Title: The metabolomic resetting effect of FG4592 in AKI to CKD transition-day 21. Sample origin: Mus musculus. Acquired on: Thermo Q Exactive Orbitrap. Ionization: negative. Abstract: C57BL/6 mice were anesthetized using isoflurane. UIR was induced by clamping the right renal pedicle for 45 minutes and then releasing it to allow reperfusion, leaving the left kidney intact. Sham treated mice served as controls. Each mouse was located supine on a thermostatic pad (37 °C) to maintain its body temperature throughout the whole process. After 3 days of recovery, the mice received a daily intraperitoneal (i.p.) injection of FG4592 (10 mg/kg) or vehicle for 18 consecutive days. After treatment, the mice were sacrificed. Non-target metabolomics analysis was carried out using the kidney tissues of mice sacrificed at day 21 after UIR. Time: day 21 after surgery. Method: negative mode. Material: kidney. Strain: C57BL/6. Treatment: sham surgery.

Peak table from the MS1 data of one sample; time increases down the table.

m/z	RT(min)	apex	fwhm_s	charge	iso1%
184.097	2.04	2.8e4	5	-	-
277.087	2.04	4.1e5	4	-	-
180.033	2.04	3.7e5	3	-	-
242.140	2.04	2.1e5	5	-	-
189.076	2.04	1.7e5	5	-	-
263.077	2.04	4.7e4	8	-	-
220.028	2.07	6.5e5	4	-	-
117.054	2.07	6.2e5	6	-	-
283.130	2.07	4.6e5	5	-	-
274.094	2.07	4.5e5	5	-	-
174.076	2.07	4.2e5	5	-	-
200.056	2.07	4.2e5	6	-	-
161.081	2.07	4.0e5	4	-	-
190.017	2.07	3.9e5	5	-	-
104.034	2.07	3.9e5	18	-	-
162.022	2.07	3.2e5	5	-	-
216.087	2.07	3.0e5	4	-	-
230.103	2.07	3.0e5	5	-	-
287.125	2.07	2.8e5	6	-	-
145.069	2.07	2.7e5	5	-	-
227.103	2.07	2.6e5	5	-	-
242.067	2.07	2.5e5	5	-	-
181.050	2.07	2.4e5	6	-	-
239.016	2.07	2.4e5	5	-	-
309.110	2.07	2.4e5	6	-	-
163.039	2.07	2.4e5	5	-	-
140.034	2.07	2.1e5	6	-	-
225.088	2.07	2.1e5	4	-	-
292.087	2.07	2.0e5	3	-	-
100.039	2.07	1.9e5	5	-	-
154.050	2.07	1.9e5	6	-	-
202.108	2.07	1.8e5	5	-	-
214.072	2.07	1.7e5	6	-	-
224.056	2.07	1.6e5	5	-	-
346.056	2.07	1.5e5	5	-	-
165.054	2.07	1.5e5	5	-	-
181.062	2.07	1.3e5	5	-	-
152.033	2.07	1.3e5	6	-	-
275.125	2.07	8.8e4	5	-	-
313.113	2.07	8.4e4	5	-	-
